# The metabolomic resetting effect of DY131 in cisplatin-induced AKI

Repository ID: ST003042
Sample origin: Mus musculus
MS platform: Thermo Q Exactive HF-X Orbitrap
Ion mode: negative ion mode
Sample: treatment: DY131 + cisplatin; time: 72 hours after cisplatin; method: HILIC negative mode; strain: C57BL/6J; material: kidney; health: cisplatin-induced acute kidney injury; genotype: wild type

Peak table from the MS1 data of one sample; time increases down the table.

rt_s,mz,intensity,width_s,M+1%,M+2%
201,194.012,6.5e4,5,-,-
201,105.018,5.4e4,12,-,-
201,365.121,4.8e4,7,-,-
202,281.248,2.1e5,6,-,-
202,315.174,2.0e5,4,-,-
202,102.018,1.6e5,17,-,-
202,159.029,1.3e5,7,-,-
202,392.194,1.3e5,5,-,-
202,97.757,1.1e5,14,-,-
202,86.023,8.7e4,16,-,-
202,122.023,7.9e4,13,-,-
202,245.012,7.3e4,8,-,-
202,419.214,7.2e4,4,-,-
202,293.176,5.8e4,10,-,-
203,311.168,1.7e5,16,-,-
203,313.159,1.4e5,5,-,-
203,845.630,1.2e5,5,68,-
203,164.996,6.5e4,21,-,-
203,237.061,6.2e4,21,-,-
203,289.067,5.5e4,6,-,-
203,843.659,2.4e5,5,41,-
203,242.139,1.6e5,4,-,-
203,160.043,8.1e4,8,-,-
203,80.964,5.6e4,15,-,-
203,78.958,5.3e4,17,-,-
204,85.003,1.5e5,14,-,-
204,127.014,7.7e4,25,-,-
204,203.022,6.3e4,16,-,-
204,178.050,5.8e4,13,-,-
205,300.039,2.3e5,5,-,-
205,147.029,1.0e5,21,-,-
205,239.039,9.3e4,5,-,-
205,125.034,6.9e4,18,-,-
206,857.587,1.8e5,5,47,-
206,164.057,1.5e5,3,-,-
206,253.217,4.7e4,32,-,-
207,130.013,1.6e5,7,-,-
208,74.023,2.0e5,5,-,-
208,739.534,1.6e5,4,-,-
208,291.098,1.2e5,3,-,-
208,154.036,6.0e4,14,-,-
209,800.590,2.4e5,5,51,-
209,735.523,2.0e5,5,44,-
209,798.575,1.6e5,4,-,-
209,805.605,1.4e5,4,-,-
209,159.029,8.6e4,7,-,-
209,803.593,8.5e4,5,-,-
209,250.108,4.8e4,4,-,-
210,109.051,2.4e5,34,-,-
210,197.092,1.2e5,13,-,-
210,152.034,1.0e5,24,-,-
211,181.050,2.1e5,5,-,-
211,918.613,1.3e5,4,-,-
212,151.060,1.3e5,36,-,-
213,552.309,1.6e5,4,-,-
213,256.013,1.0e5,7,-,-
213,283.986,9.9e4,5,-,-
213,462.757,5.6e4,4,-,-
213,105.018,4.3e4,25,-,-
213,528.309,1.5e5,4,-,-
214,199.037,1.8e5,5,-,-
214,262.093,1.2e5,5,-,-
214,199.169,4.8e4,7,-,-
214,138.952,4.6e4,26,-,-
215,192.033,2.1e5,5,-,-
215,538.351,1.3e5,4,-,-
215,506.325,1.2e5,4,-,-
215,905.516,1.1e5,5,-,-
215,96.959,7.7e4,5,-,-
215,202.025,4.5e4,4,-,-
215,328.185,4.3e4,10,-,-
215,253.092,3.0e4,5,-,-
216,95.951,2.2e5,7,-,-
216,116.034,1.3e5,10,-,-
216,124.039,7.4e4,31,-,-
217,196.001,7.9e4,23,-,-
217,206.154,7.0e4,30,-,-
217,469.100,6.5e4,14,-,-
217,163.983,4.8e4,8,-,-
217,144.044,3.6e4,5,-,-
217,165.055,2.9e4,5,-,-
218,855.502,1.4e5,5,-,-
218,74.024,5.8e4,7,-,-
218,225.168,4.8e4,18,-,-
219,460.282,2.1e5,4,-,-
219,138.019,1.3e5,5,-,-
219,596.393,1.2e5,4,-,-
219,244.082,9.1e4,11,-,-
219,148.039,8.7e4,30,-,-
219,257.089,7.3e4,4,-,-
219,166.050,7.0e4,78,-,-
219,146.024,6.4e4,22,-,-
219,303.232,6.2e4,10,-,-
219,241.072,3.4e4,19,-,-
220,558.334,1.7e5,4,-,-
220,781.504,1.7e5,4,-,-
220,156.990,1.3e5,7,-,-
220,157.122,1.2e5,7,-,-
220,129.996,1.1e5,7,-,-
220,325.089,7.4e4,17,-,-
220,229.155,5.9e4,6,-,-
220,298.070,5.2e4,13,-,-
220,280.236,3.6e4,12,-,-
221,621.386,1.8e5,4,-,-
221,284.267,3.9e4,12,-,-
223,504.309,2.2e5,3,-,-
223,476.278,2.1e5,4,-,-
223,780.484,1.4e5,5,-,-
223,462.256,6.5e4,5,-,-
223,242.139,6.5e4,5,-,-
223,140.034,3.2e4,15,-,-
223,537.330,1.4e5,4,-,-
223,409.235,1.3e5,4,-,-
223,171.102,1.1e5,44,-,-
223,297.243,9.6e4,4,-,-
223,185.081,3.5e4,8,-,-
224,177.990,1.7e5,12,-,-
224,146.027,1.1e5,8,-,-
224,197.056,1.1e5,8,-,-
224,760.511,9.3e4,7,-,-
224,183.076,6.3e4,13,-,-
224,137.034,4.8e4,12,-,-
225,758.499,1.6e5,5,44,-
225,295.227,5.7e4,4,-,-
226,212.092,1.5e5,6,-,-
226,156.990,1.3e5,14,-,-
227,221.066,3.6e4,9,-,-
228,117.018,1.4e5,4,-,-
228,84.044,1.4e5,5,-,-
228,269.212,4.9e4,4,-,-
228,189.112,4.8e4,3,-,-
228,125.034,4.6e4,8,-,-
228,250.145,2.8e4,7,-,-
228,234.975,2.7e4,14,-,-
229,148.006,2.1e5,4,-,-
229,202.107,5.3e4,5,-,-
229,282.251,2.8e4,5,-,-
230,110.035,1.3e5,23,-,-
230,199.169,2.8e4,9,-,-
231,132.867,5.7e4,7,-,-
231,118.040,3.5e4,5,-,-
231,107.035,3.0e4,5,-,-
231,259.013,1.9e4,5,-,-
232,146.965,1.2e5,6,-,-
232,197.042,1.1e5,6,-,-
232,254.015,7.8e4,11,-,-
232,80.964,1.9e4,5,-,-
232,240.035,2.8e4,8,-,-
233,180.999,8.6e4,4,-,-
233,143.107,7.3e4,31,-,-
233,174.991,5.5e4,9,-,-
233,223.082,5.5e4,3,-,-
235,159.029,1.1e5,4,-,-
235,148.039,8.7e4,22,-,-
235,96.959,6.6e4,15,-,-
235,127.896,4.9e4,8,-,-
236,105.978,2.0e5,15,-,-
236,157.122,1.3e5,74,-,-
236,85.003,1.1e5,21,-,-
236,349.076,1.0e5,4,-,-
236,149.968,1.0e5,8,-,-
236,88.039,9.9e4,31,-,-
236,103.980,7.3e4,19,-,-
236,199.071,6.7e4,6,-,-
236,203.022,3.9e4,16,-,-
236,185.081,3.8e4,6,-,-
237,231.991,1.7e5,4,-,-
237,573.109,1.5e5,5,-,-
237,114.001,1.3e5,16,-,-
237,138.018,1.2e5,13,-,-
237,126.030,9.6e4,22,-,-
237,191.978,5.8e4,17,-,-
237,187.097,4.7e4,6,-,-
237,191.019,4.2e4,6,-,-
238,169.061,2.3e5,6,-,-
238,163.024,8.8e4,9,-,-
239,146.024,5.2e4,5,-,-
241,352.050,1.3e5,9,-,-
242,277.023,1.1e5,5,-,-
243,247.013,1.6e5,7,-,-
244,116.034,8.9e4,8,-,-
245,140.009,1.3e5,4,-,-
245,138.019,1.1e5,89,-,-
246,177.039,4.7e4,7,-,-
247,131.070,1.1e5,4,-,-
247,261.028,1.0e5,6,-,-
247,158.909,3.8e4,15,-,-
248,145.049,2.5e5,4,-,-
250,105.978,1.1e5,35,-,-
250,159.029,3.5e4,37,-,-
251,99.007,1.2e5,25,-,-
251,211.082,2.7e4,4,-,-
252,150.041,1.9e5,4,-,-
252,130.086,6.6e4,16,-,-
252,469.099,6.4e4,6,-,-
252,923.505,4.7e4,4,-,-
252,308.078,4.5e4,4,-,-
252,125.034,3.2e4,34,-,-
252,170.023,2.0e4,6,-,-
253,254.015,8.9e4,41,-,-
